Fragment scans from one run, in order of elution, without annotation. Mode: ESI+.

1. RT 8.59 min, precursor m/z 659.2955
abundant [> 50 %]: [449.8815 528.7794 659.2911]
less abundant [10–50 %]: [218.9439 256.2299 295.9426 320.8820 381.3161 385.2005 390.8615 398.8856 407.8389 444.4568 454.8339 461.8556 471.2007 475.8433 491.2563 495.7527 513.4060 573.8309 581.4553 592.3903 596.7627 598.7577 617.3419 640.7511 657.3406]

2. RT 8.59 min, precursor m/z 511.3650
abundant [> 50 %]: [511.3649]
less abundant [10–50 %]: [312.2036 376.9256 391.2196 478.3472]
low abundance [≤ 10 %]: [120.0424 179.0867 182.9989 184.9939 195.0005 197.0737 261.1143 289.1585 294.2606 342.2384 365.2064 404.8260 409.2213 430.8385 461.0305 464.3654 469.0647 478.3777 483.8343 487.0747 490.3745 493.5504 509.3106]

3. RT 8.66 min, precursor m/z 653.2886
abundant [> 50 %]: [541.1630 597.2198 653.2856]
less abundant [10–50 %]: [158.9703 182.0847 200.9537 208.9567 210.9263 220.9421 253.0826 273.0371 289.1348 295.2241 305.2380 329.0943 399.8441 409.0616 418.8810 460.8126 468.8535 475.7912 492.7882 494.7473 512.8019 514.9042 603.5837 621.4083 650.4550]

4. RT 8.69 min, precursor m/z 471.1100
abundant [> 50 %]: [116.0534 172.1186]
less abundant [10–50 %]: [117.0564 118.0555 128.1499 135.1219 173.1129 174.1199 200.9530 208.0737 226.9521 246.1151 259.1211 267.0099 268.0255 286.0440 288.0406 289.0232 292.9374 328.1779 340.1870 346.8190 376.8947 410.0847 448.1609]
low abundance [≤ 10 %]: [172.9846 244.9083 337.2349]

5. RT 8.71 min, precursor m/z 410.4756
abundant [> 50 %]: [410.4753]
less abundant [10–50 %]: [242.2796 321.2118 337.2118 339.2217 341.2303]
low abundance [≤ 10 %]: [105.0700 109.1044 110.9770 118.9199 140.1227 162.9419 174.9507 189.1067 209.0776 216.9782 226.9101 240.1169 258.0490 265.0396 302.8920 319.2050 321.2672 321.2921 343.1968 345.1606 345.2271 357.2528]

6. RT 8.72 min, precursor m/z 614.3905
abundant [> 50 %]: [138.0568 168.0663 204.0885 366.1444 520.5160]
less abundant [10–50 %]: [126.0582 139.0595 169.0692 186.0782 187.0814 205.0927 264.2716 265.2750 282.2786 350.9042 490.5191 502.5046 503.5042 504.5130 521.5162]
low abundance [≤ 10 %]: [97.0311 97.0507 367.1514 416.7859 473.1771 527.2565 554.3712 592.8215]

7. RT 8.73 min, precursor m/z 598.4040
abundant [> 50 %]: [178.0973 225.1836 226.9641 258.9321 301.1937 311.9082 398.1665 416.7818 416.8834 417.2817 419.7368 430.8013 437.2236 459.8732 462.3519 462.8570 485.8413 509.7554 525.8499 555.1259 595.3536 595.4944 596.3871]
less abundant [10–50 %]: [330.9200 472.7962 513.9247 549.8352 595.2992]

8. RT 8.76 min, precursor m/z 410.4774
abundant [> 50 %]: [410.4805]
less abundant [10–50 %]: [149.1450 154.9659 156.9892 184.0720 287.2024 319.1882 321.2124 339.2293 342.2273 362.7422 380.2752]
low abundance [≤ 10 %]: [140.9626 166.0637 181.0790 201.0045 209.0459 211.1113 222.9166 233.1127 240.2742 243.1331 258.0394 300.8415 300.8829 332.2356 337.2111 357.2292]

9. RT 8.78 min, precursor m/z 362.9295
abundant [> 50 %]: [148.9992 226.9605]
less abundant [10–50 %]: [90.9786 111.1176 135.1150 158.9655 184.0720 188.9151 227.0840 227.9456 230.0538 236.9693 243.2852 300.8951 303.1553 305.2415 306.2123 342.3636 361.1718 361.2730 361.3108 361.3676]

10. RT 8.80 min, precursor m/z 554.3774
abundant [> 50 %]: [554.3754]
less abundant [10–50 %]: [133.0869 135.0479 158.9653 193.0876 201.1258 216.9254 226.9476 239.2357 242.9221 253.2535 283.2832 284.9101 298.3028 350.3192 368.9202 381.2928 429.2908 462.8228 480.3341 489.3526 490.3701 551.3605 551.6301 551.8250 552.3347]
low abundance [≤ 10 %]: [265.9670 292.2328]

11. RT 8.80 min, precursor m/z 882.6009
abundant [> 50 %]: [816.5881 882.5982]
less abundant [10–50 %]: [184.0762 185.0806 198.9584 200.9622 283.0224 369.2184 552.3347 612.5449 616.7734 658.2492 660.3904 700.7584 765.7516 766.5767 769.6115 782.4014 785.1985 786.6100 794.6144 804.6013 809.6024 815.4937 817.5961 824.7038 831.5994 878.7362]

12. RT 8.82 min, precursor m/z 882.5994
abundant [> 50 %]: [184.0713 882.5898]
less abundant [10–50 %]: [134.0529 147.9637 168.9615 226.9551 283.0197 283.0990 296.0556 404.9202 551.2454 625.5030 694.3825 700.7742 731.5027 750.4144 755.5053 756.5602 810.6247 813.5086 816.5887 817.5731 817.6403 818.5963 856.7230 869.6744 879.6948 880.7062]

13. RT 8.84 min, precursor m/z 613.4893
abundant [> 50 %]: [329.2453]
less abundant [10–50 %]: [135.1126 137.1374 142.0991 157.1263 215.1878 226.9491 233.1978 243.2200 259.2076 261.2276 264.2737 270.9889 289.2533 303.1414 313.1255 313.1643 330.2500 330.3989 331.2525 333.2484 335.2688 360.2561 361.2768 375.3007 475.2401 555.4495 611.9835]

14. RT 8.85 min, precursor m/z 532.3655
abundant [> 50 %]: [255.1320 329.2437 379.7903 392.7761 465.2188 532.3630]
less abundant [10–50 %]: [137.0559 152.0784 158.9653 189.0136 200.9622 226.9491 258.2760 313.2136 328.9030 330.2494 339.2296 432.8071 462.3220 475.2184 478.3167 488.4593 513.3384 516.5494 527.1605 529.4145 530.4052 530.4740]

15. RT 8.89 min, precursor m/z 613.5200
abundant [> 50 %]: [329.2458]
less abundant [10–50 %]: [96.0436 137.1351 139.0599 139.0763 226.9545 230.9375 264.2593 264.2884 270.9823 309.9045 322.8672 330.2525 349.0836 353.1933 366.1616 386.1268 386.3576 396.8452 434.2616 437.8023 440.3044 479.0178 487.2812 558.7753 569.2632 611.3731 611.4537]

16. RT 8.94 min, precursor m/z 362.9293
abundant [> 50 %]: [158.9653 277.1003 282.8780 323.2285 361.1822]

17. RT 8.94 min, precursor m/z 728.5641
abundant [> 50 %]: [184.0777]
less abundant [10–50 %]: [337.2695 339.2921 392.2971 587.5365 589.5671 685.2432]
low abundance [≤ 10 %]: [117.0779 149.1377 183.8291 185.0751 200.9565 261.2205 307.3173 311.2689 338.2722 363.2844 405.8077 413.2504 477.3249 503.3367 545.4658 568.8075 588.5396 649.1360 658.4229 669.4618 687.2424]

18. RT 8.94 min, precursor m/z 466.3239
abundant [> 50 %]: [350.9452 466.3220]
less abundant [10–50 %]: [101.0555 128.9546 129.9895 132.9859 171.1519 194.9366 251.0887 262.9212 265.9703 279.2379 329.2531 330.2578 342.3341 348.2957 398.8141 403.2099 410.3588 425.0089 426.2859 427.3632 428.3594 462.2663 463.3110 463.3410 464.2496 464.3397]

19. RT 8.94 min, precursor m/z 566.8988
abundant [> 50 %]: [129.0563 226.9520]
less abundant [10–50 %]: [111.1176 117.0973 123.0836 123.1167 139.0646 158.9647 162.0515 181.0538 197.0876 220.9332 223.1009 240.2711 240.9225 248.2334 267.2734 276.9313 286.2764 312.2915 321.2279 336.8439 402.8504 437.1737 459.8476 499.2551 504.3731 564.3073]

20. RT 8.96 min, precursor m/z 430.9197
abundant [> 50 %]: [158.9669]
less abundant [10–50 %]: [197.0010 198.9697 219.1618 226.9551 228.9804 233.1157 238.1411 262.2540 278.9088 282.8713 297.0392 300.8939 303.8452 311.2973 312.2985 322.8744 345.1938 370.2210 407.2563 429.1877 429.3380]
low abundance [≤ 10 %]: [408.8282]

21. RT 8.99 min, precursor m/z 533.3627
abundant [> 50 %]: [138.0532 186.0799 204.0898 379.7942 469.8150 531.3708]
less abundant [10–50 %]: [107.9661 135.0062 140.0591 144.0715 168.0682 169.0650 184.0774 240.9132 262.9313 264.2726 329.2531 369.7578 415.1866 450.8149 451.3179 451.8000 454.8042 490.3657 494.1498 499.3129 520.5113 523.3201]

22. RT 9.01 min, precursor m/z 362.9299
abundant [> 50 %]: [90.9756 158.9677 159.9711 226.9568 230.0598 259.1467]
less abundant [10–50 %]: [159.1611 208.0285 225.1120 361.3676]

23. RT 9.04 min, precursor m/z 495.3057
abundant [> 50 %]: [495.3058]
less abundant [10–50 %]: [90.9748 121.0629 158.9651 184.0720 206.9220 220.9302 222.9345 226.9461 265.8989 313.1995 322.8708 335.2168 382.3739 385.2826 490.3260]

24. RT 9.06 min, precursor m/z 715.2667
abundant [> 50 %]: [184.0753]
less abundant [10–50 %]: [643.2949 644.3002 715.2628]
low abundance [≤ 10 %]: [109.1035 185.0771 267.1270 310.0026 337.2739 339.2954 340.3008 347.1119 349.1133 378.7787 391.2721 405.2707 447.1798 460.2958 508.2332 577.5303 655.4827 675.3222 676.3126 676.3478 683.2882 690.4339 711.4038 712.5880]

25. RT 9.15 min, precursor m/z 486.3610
abundant [> 50 %]: [486.3627]
less abundant [10–50 %]: [129.9917 149.0940 158.9628 161.0902 214.0827 225.0731 242.2805 262.1079 289.1416 308.9068 321.9024 342.2421 374.2403 375.2346 397.1505 418.3353 466.2500]
low abundance [≤ 10 %]: [262.2057 374.9692 437.0614 441.3615 482.2946 484.3597]

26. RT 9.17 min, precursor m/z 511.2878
abundant [> 50 %]: [142.9401]
less abundant [10–50 %]: [144.9350 193.0876 218.9439 244.9114 254.2788 255.1320 258.2792 264.2690 304.9703 347.7648 360.8570 492.5761 509.2522 511.2933]
low abundance [≤ 10 %]: [126.0646 160.9487 330.8947 338.8449 436.8242 468.4141 509.3331 509.7374]

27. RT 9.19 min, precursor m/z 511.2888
abundant [> 50 %]: [142.9385]
less abundant [10–50 %]: [128.9523 144.9363 257.2152 305.1719 422.8167 509.2792]
low abundance [≤ 10 %]: [141.1636 151.1472 158.9678 160.9498 218.0554 259.2813 283.1057 283.3133 290.9482 351.2137 369.3637 383.1643 397.2616 440.7764 444.2596 447.1671 492.5616 497.3802 508.1390 509.5618 511.2843]

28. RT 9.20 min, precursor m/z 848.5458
abundant [> 50 %]: [184.0739 780.5609 781.5582]
less abundant [10–50 %]: [274.1102 300.9088 511.2869 721.4945 782.5643 783.5621]
low abundance [≤ 10 %]: [124.9987 185.0887 218.9233 275.8891 359.2671 405.1825 526.4479 585.8450 597.4921 618.1581 648.8572 698.8052 717.2708 722.5374 723.4949 808.0146 820.5426 845.6353 846.5650]

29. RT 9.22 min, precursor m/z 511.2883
abundant [> 50 %]: [142.9405]
less abundant [10–50 %]: [109.1023 127.1551 144.9411 146.0333 172.0932 200.9622 217.1968 222.9077 239.1218 255.1288 258.2792 286.3093 304.1923 304.3416 312.8756 316.9193 330.8839 355.1146 382.8566 402.9063 422.8413 476.2862 492.5695 493.5705 494.5791 509.2612 509.3960]

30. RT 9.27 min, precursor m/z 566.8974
abundant [> 50 %]: [226.9563]
less abundant [10–50 %]: [90.9748 112.0510 129.0563 137.0978 147.0693 158.9201 158.9685 158.9929 160.1292 197.0709 216.9342 222.9048 227.9565 228.9576 230.9300 305.1511 322.8672 362.9279 382.3817 430.2191 435.2492 470.3298 499.5219 507.3542 527.2748 562.5216 565.3383]

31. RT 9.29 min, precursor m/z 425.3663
abundant [> 50 %]: [425.3631]
less abundant [10–50 %]: [137.1328 150.9392 197.0122 200.9368 201.1625 205.1252 218.9350 220.9421 222.9085 223.0563 223.9081 240.9206 241.9182 242.9097 256.1280 280.9132 283.8093 311.3005 337.2166 345.1827 346.2225 357.1465 357.1803 359.1464 360.8565 385.2122 423.8322]

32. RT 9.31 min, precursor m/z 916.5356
abundant [> 50 %]: [780.5596 781.5568 782.5772]
less abundant [10–50 %]: [113.9147 233.1127 265.9605 284.0340 309.9886 326.0578 350.9042 368.8880 381.3161 498.8105 508.8661 533.0900 597.4820 644.8584 684.8758 701.2802 705.4921 718.7907 721.4914 749.3190 767.0574 783.5821 784.5796 850.6058 857.5504]

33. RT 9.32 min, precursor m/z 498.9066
abundant [> 50 %]: [158.9657 226.9562]
less abundant [10–50 %]: [90.9767 116.0552 118.0858 142.9521 175.1113 185.9887 247.0933 340.3559 340.8885 362.8673 387.8456 467.2863 496.8337 497.2560]
low abundance [≤ 10 %]: [161.0321 322.8636 367.2554 492.2317]

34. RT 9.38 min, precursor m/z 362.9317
abundant [> 50 %]: [158.9652 226.9514]
less abundant [10–50 %]: [195.0005 219.2502 247.8761 273.1818 273.9751 296.8849 300.8867 305.1789 360.3732 361.2732]

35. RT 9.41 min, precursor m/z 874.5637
abundant [> 50 %]: [806.5695 807.5809]
less abundant [10–50 %]: [146.9921 184.0766 200.9537 352.9240 362.9166 410.3346 430.9129 623.5037 684.8289 690.7686 691.4488 697.5186 705.4446 708.4767 727.3425 740.5714 742.5572 748.4901 750.5889 780.5766 808.5900 809.6107 814.5903 872.1529 872.6511 872.8878]

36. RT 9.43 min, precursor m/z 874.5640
abundant [> 50 %]: [806.5787]
less abundant [10–50 %]: [104.1073 184.0777 216.9254 311.1039 336.9265 362.9279 371.2403 394.8891 399.2872 453.3539 524.3358 579.1971 584.3334 612.8306 623.5335 638.4610 698.5391 719.8903 741.5813 746.6899 748.5057 782.7299 791.6249 807.5773 808.5759 809.5964 871.6542]

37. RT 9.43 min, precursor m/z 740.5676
abundant [> 50 %]: [184.0756]
less abundant [10–50 %]: [125.0054 146.9793 164.0099 226.9581 381.2981 413.2747 603.5412 675.2640 682.4979 740.5665]
low abundance [≤ 10 %]: [146.0045 206.0612 293.2884 361.2768 363.2768 391.2590 398.9015 409.3394 535.5126 557.4917 558.8165 603.6228 610.7680 638.4595 670.6381 681.4901 684.5029]

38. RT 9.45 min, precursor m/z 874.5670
abundant [> 50 %]: [184.0729 806.5782 807.5795 808.5888]
less abundant [10–50 %]: [226.9542 261.1015 409.3032 464.8759 520.5148 531.9005 532.8648 563.2865 622.8479 697.5356 712.5296 740.5652 748.5010 760.8031 761.3357 766.5724 808.9880 810.6852 817.6320 826.6825 829.9818 841.5635 850.5826 859.6906]

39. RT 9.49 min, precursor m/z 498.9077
abundant [> 50 %]: [158.9650 226.9543]
less abundant [10–50 %]: [160.0754 160.9689 161.0447 172.1219 179.0787 203.1518 209.0805 230.0085 230.9330 230.9572 300.8864 322.2703 333.1540 364.1992 440.2041 474.3077 496.2979]
low abundance [≤ 10 %]: [249.1812 340.8738 341.1531 497.3092]

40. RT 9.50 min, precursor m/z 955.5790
abundant [> 50 %]: [955.5707]
less abundant [10–50 %]: [152.0661 226.9521 417.3671 529.2004 571.2118 613.1459 615.8840 623.5186 675.4708 697.5432 713.4968 729.2599 736.7711 745.5701 758.5103 778.7928 780.5613 781.5667 782.5518 798.5262 806.5501 816.5930 848.5697 874.5643 884.6259 885.6366 899.5896]

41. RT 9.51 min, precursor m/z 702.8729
abundant [> 50 %]: [226.9555]
less abundant [10–50 %]: [119.0892 158.9642 184.0736 190.0603 194.1233 206.0441 227.9546 279.2621 294.9383 333.2012 339.2953 340.3024 361.2692 362.9286 411.1937 430.9187 464.4254 472.8222 496.8212 502.5066 531.3820 548.7950 597.7646 640.4633 660.2906 699.5332 700.5741]

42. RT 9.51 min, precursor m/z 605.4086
abundant [> 50 %]: [605.4118]
less abundant [10–50 %]: [113.1322 159.9681 174.9507 179.0734 189.0574 193.0517 200.9549 207.0661 225.0794 265.9689 281.1334 295.1899 299.1593 358.8712 433.2171 491.2607 493.2873 494.2753 545.3881 602.4743]
low abundance [≤ 10 %]: [158.9653 197.0764 253.1395 362.8559 381.1567 389.2617 603.4396]

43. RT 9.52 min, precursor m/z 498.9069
abundant [> 50 %]: [158.9640 226.9545]
less abundant [10–50 %]: [90.9786 150.1237 195.1033 265.0817 294.9301 300.8864 301.8849 322.8660 338.9072 342.2384 362.8580 409.9718 457.3416 463.7652 481.3990 496.3289 497.2249 497.2782]
low abundance [≤ 10 %]: [158.9904 159.0632 495.5666]

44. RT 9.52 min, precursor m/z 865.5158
abundant [> 50 %]: [797.5240 798.5272]
less abundant [10–50 %]: [184.0732 503.4885 504.5027 520.5137 521.5161 559.1235 603.5417 683.5743 782.4126 794.5477 796.5288 797.6108 797.6727 799.5349]
low abundance [≤ 10 %]: [200.9453 220.0023 264.2821 522.5282 570.3511 607.5703 794.6178 796.4646 799.0504 806.5809 820.5178 844.6899]

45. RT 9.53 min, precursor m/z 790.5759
abundant [> 50 %]: [184.0762]
less abundant [10–50 %]: [146.9841 185.0807 226.9565 605.5557 606.5635 607.5123 729.4963 730.4992 731.5047 732.5090 780.5600 787.6076 788.5567 790.5746]
low abundance [≤ 10 %]: [105.0720 164.0132 179.9854 186.0900 200.9509 342.3157 381.2034 597.5038 604.5446 610.7828 733.4795 735.5220 781.5439]

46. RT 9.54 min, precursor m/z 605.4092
abundant [> 50 %]: [605.4037]
less abundant [10–50 %]: [200.9529 207.0696 225.0798 433.2645 545.3899]
low abundance [≤ 10 %]: [123.1167 163.1580 179.0707 197.0904 223.0950 226.9567 243.0866 281.1407 293.3123 299.1495 300.1481 306.1322 334.9399 336.9279 434.2823 489.3394 490.2864 493.2805 545.4666 552.5733 603.4454 603.5201]

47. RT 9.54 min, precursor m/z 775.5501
abundant [> 50 %]: [184.0748]
less abundant [10–50 %]: [164.0078 185.0775 731.5049 772.6256 775.5493]
low abundance [≤ 10 %]: [131.0855 135.0803 139.1514 146.9825 261.2334 299.1525 361.2709 385.2865 387.2907 411.0000 463.2261 611.5485 612.7025 631.5703 633.5299 634.5462 635.5477 637.5638 732.5318 733.5277 770.4620 773.5071]

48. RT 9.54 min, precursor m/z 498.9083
abundant [> 50 %]: [158.9657 226.9532]
less abundant [10–50 %]: [90.9748 223.0920 224.8940 233.0397 236.1398 260.1376 322.8565 323.8622 362.9166 366.4244 496.2668 496.5595]
low abundance [≤ 10 %]: [227.2580 467.1529 467.5530 468.1815 473.4196]

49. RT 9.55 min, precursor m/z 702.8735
abundant [> 50 %]: [226.9559 339.2935]
less abundant [10–50 %]: [158.9685 159.9681 183.0636 184.0750 208.9424 246.9119 249.2535 261.2605 265.2553 266.2787 268.1233 279.2764 294.9471 305.1893 316.2500 329.2459 340.2947 341.3044 345.1754 362.9290 364.2649 365.2582 397.2814 440.7889 640.4866 699.4871]

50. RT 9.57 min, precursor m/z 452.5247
abundant [> 50 %]: [452.5240]
less abundant [10–50 %]: [149.0988 197.9771 230.9240 242.2817 270.3275 323.1606 343.1300 419.2476 450.7304]
low abundance [≤ 10 %]: [127.1484 339.2297 413.2666 428.1741]

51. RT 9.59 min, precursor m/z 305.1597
abundant [> 50 %]: [305.1629]
less abundant [10–50 %]: [91.0546 121.0782 136.1162 146.0983 200.9283 212.2386 245.1264 289.1788]

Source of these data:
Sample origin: Homo sapiens
MS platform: maXis
Preparation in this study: Sputum extracted sequentially with ethyl acetate then methanol, dried and redissolved in methanol. Bruker maXis qTOF, water/acetonitrile gradient with 0.1% formic acid, 840 s run, positive ion data-dependent MS/MS.
Extract: ethyl acetate then methanol
Method: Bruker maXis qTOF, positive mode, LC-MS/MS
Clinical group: cystic fibrosis
Material: sputum
Dataset: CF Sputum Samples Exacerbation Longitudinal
